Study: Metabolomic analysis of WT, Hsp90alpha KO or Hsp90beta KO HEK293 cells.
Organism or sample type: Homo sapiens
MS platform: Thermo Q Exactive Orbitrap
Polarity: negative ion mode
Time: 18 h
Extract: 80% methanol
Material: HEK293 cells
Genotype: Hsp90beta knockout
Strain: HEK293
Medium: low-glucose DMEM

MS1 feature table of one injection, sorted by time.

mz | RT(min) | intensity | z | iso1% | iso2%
496.454 | 14.49 | 7.1e4 | 1 | 43 | -
493.945 | 14.49 | 5.1e4 | - | - | -
272.459 | 14.49 | 4.3e4 | - | - | -
289.961 | 14.49 | 4.1e4 | - | - | -
114.003 | 14.49 | 4.1e4 | - | - | -
498.962 | 14.49 | 3.7e4 | - | - | -
72.894 | 14.49 | 3.1e4 | - | - | -
618.890 | 14.49 | 2.9e4 | - | - | -
272.914 | 14.49 | 2.8e4 | - | - | -
405.002 | 14.52 | 3.0e5 | - | - | -
569.971 | 14.52 | 2.4e5 | 1 | 25 | 15
252.966 | 14.52 | 1.9e5 | - | - | -
240.977 | 14.52 | 1.8e5 | 2 | 19 | -
282.976 | 14.52 | 1.7e5 | - | - | -
283.477 | 14.52 | 1.6e5 | 2 | 55 | -
243.485 | 14.52 | 1.4e5 | - | - | -
567.964 | 14.52 | 1.0e5 | 1 | 49 | -
370.969 | 14.52 | 9.6e4 | - | - | -
566.960 | 14.52 | 9.1e4 | - | - | -
615.112 | 14.52 | 5.7e4 | - | - | -
582.944 | 14.52 | 4.8e4 | - | - | -
604.073 | 14.52 | 3.5e4 | - | - | -
505.946 | 14.52 | 3.2e4 | - | - | -
612.101 | 14.52 | 3.0e4 | - | - | -
495.450 | 14.52 | 2.7e4 | - | - | -
292.470 | 14.52 | 2.7e4 | - | - | -
253.467 | 14.54 | 1.6e5 | 2 | 48 | -
580.939 | 14.54 | 1.1e5 | - | - | -
585.955 | 14.54 | 9.6e4 | - | - | -
379.005 | 14.54 | 8.7e4 | - | - | -
610.095 | 14.54 | 7.7e4 | - | - | -
372.985 | 14.54 | 6.6e4 | - | - | -
242.482 | 14.54 | 6.1e4 | 2 | 46 | -
241.980 | 14.54 | 5.5e4 | - | - | -
158.925 | 14.54 | 5.2e4 | - | - | -
143.021 | 14.54 | 2.8e4 | - | - | -
281.038 | 14.56 | 1.4e5 | - | - | -
509.960 | 14.56 | 1.3e5 | - | - | -
407.008 | 14.56 | 1.2e5 | - | - | -
607.937 | 14.56 | 8.6e4 | - | - | -
602.909 | 14.56 | 8.0e4 | - | - | -
506.950 | 14.56 | 5.7e4 | - | - | -
700.895 | 14.56 | 4.8e4 | - | - | -
609.089 | 14.56 | 3.2e4 | - | - | -
138.971 | 14.58 | 1.8e5 | - | - | -
130.061 | 14.58 | 9.5e4 | - | - | -
300.950 | 14.58 | 7.1e4 | - | - | -
341.033 | 14.58 | 5.2e4 | - | - | -
150.056 | 14.58 | 4.7e4 | - | - | -
119.039 | 14.58 | 4.1e4 | - | - | -
96.973 | 14.58 | 2.8e4 | - | - | -
591.953 | 14.58 | 2.8e4 | - | - | -
352.958 | 14.60 | 9.4e4 | - | - | -
252.960 | 14.60 | 4.8e4 | - | - | -
344.029 | 14.60 | 3.9e4 | - | - | -
507.953 | 14.60 | 3.9e4 | - | - | -
194.057 | 14.60 | 2.7e4 | - | - | -
166.994 | 14.60 | 2.5e4 | - | - | -
504.944 | 14.62 | 1.4e5 | - | - | -
303.459 | 14.62 | 1.1e5 | - | - | -
358.979 | 14.62 | 7.8e4 | - | - | -
292.474 | 14.62 | 4.0e4 | - | - | -
311.989 | 14.62 | 3.1e4 | - | - | -
94.981 | 14.62 | 3.0e4 | - | - | -
176.035 | 14.62 | 2.9e4 | - | - | -
152.072 | 14.62 | 2.6e4 | - | - | -
112.023 | 14.62 | 2.6e4 | - | - | -
254.991 | 14.64 | 1.4e5 | - | - | -
602.922 | 14.64 | 9.8e4 | - | - | -
200.986 | 14.64 | 8.6e4 | - | - | -
604.929 | 14.64 | 3.9e4 | - | - | -
108.046 | 14.64 | 2.9e4 | - | - | -
124.052 | 14.64 | 2.8e4 | - | - | -
288.987 | 14.66 | 2.9e5 | 1 | 13 | 22
261.011 | 14.66 | 1.3e5 | - | - | -
308.978 | 14.66 | 5.9e4 | - | - | -
310.985 | 14.66 | 5.2e4 | - | - | -
156.912 | 14.66 | 4.5e4 | - | - | -
156.925 | 14.66 | 3.4e4 | - | - | -
128.040 | 14.66 | 3.3e4 | - | - | -
313.995 | 14.69 | 8.5e4 | - | - | -
161.036 | 14.69 | 5.2e4 | - | - | -
352.968 | 14.69 | 2.9e4 | - | - | -
601.938 | 14.71 | 4.9e4 | - | - | -
218.006 | 14.71 | 4.8e4 | - | - | -
353.004 | 14.71 | 3.8e4 | - | - | -
283.989 | 14.73 | 1.6e5 | 2 | 31 | -
484.987 | 14.73 | 1.4e5 | 1 | 47 | -
407.027 | 14.73 | 1.0e5 | - | - | -
503.960 | 14.73 | 7.6e4 | - | - | -
118.023 | 14.73 | 4.0e4 | - | - | -
178.015 | 14.73 | 2.7e4 | - | - | -
215.092 | 14.73 | 2.7e4 | - | - | -
191.028 | 14.75 | 1.8e5 | - | - | -
563.970 | 14.75 | 1.2e5 | - | - | -
579.957 | 14.75 | 9.5e4 | - | - | -
251.470 | 14.75 | 8.6e4 | - | - | -
191.005 | 14.75 | 4.5e4 | - | - | -
119.039 | 14.75 | 4.1e4 | - | - | -
213.150 | 14.75 | 3.4e4 | - | - | -
